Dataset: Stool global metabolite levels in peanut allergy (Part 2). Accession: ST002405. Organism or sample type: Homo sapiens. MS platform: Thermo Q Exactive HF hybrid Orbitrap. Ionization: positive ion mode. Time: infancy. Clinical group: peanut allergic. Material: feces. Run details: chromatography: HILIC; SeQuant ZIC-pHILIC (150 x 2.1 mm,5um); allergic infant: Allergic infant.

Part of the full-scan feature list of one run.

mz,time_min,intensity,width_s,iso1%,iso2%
161.1296,8.33,8.7e4,16,-,-
217.1174,8.36,4.4e5,21,-,-
150.0918,8.36,4.2e5,10,-,-
371.1459,8.36,3.9e5,14,31,-
187.1075,8.36,3.5e5,8,-,-
219.0984,8.36,1.8e5,14,-,-
353.1896,8.36,1.6e5,14,-,-
238.0910,8.36,1.3e5,11,-,-
126.0553,8.36,1.3e5,7,-,-
208.0807,8.36,1.2e5,23,-,-
254.1244,8.36,1.1e5,22,-,-
602.2572,8.36,9.6e4,7,-,-
157.0972,8.38,6.1e5,11,5,34
146.9807,8.38,4.1e5,6,-,-
146.0816,8.38,2.7e5,24,-,-
136.0623,8.38,2.3e5,6,-,-
139.0183,8.38,2.2e5,23,-,-
124.0395,8.38,1.9e5,5,-,-
353.1935,8.38,1.6e5,14,-,-
237.0859,8.38,9.7e4,24,-,-
304.1565,8.38,9.5e4,14,-,-
426.1850,8.40,3.8e5,13,22,-
371.1498,8.40,2.9e5,14,-,-
382.1799,8.40,1.9e5,16,-,-
164.0377,8.40,1.8e5,16,-,-
411.2216,8.40,1.6e5,14,-,-
116.0712,8.40,1.6e5,17,-,-
270.0958,8.40,1.5e5,23,-,-
247.0796,8.40,1.4e5,8,-,-
184.0723,8.40,1.2e5,8,-,-
236.1117,8.42,3.3e5,21,-,-
305.1690,8.42,2.6e5,20,-,-
217.0694,8.42,2.5e5,17,-,-
398.1677,8.42,2.3e5,17,28,-
199.0634,8.42,1.7e5,12,-,-
382.1838,8.42,1.7e5,16,-,-
213.1238,8.42,1.6e5,35,-,-
213.1225,8.42,1.5e5,15,-,-
254.1145,8.42,1.5e5,20,-,-
156.5940,8.42,1.4e5,10,-,-
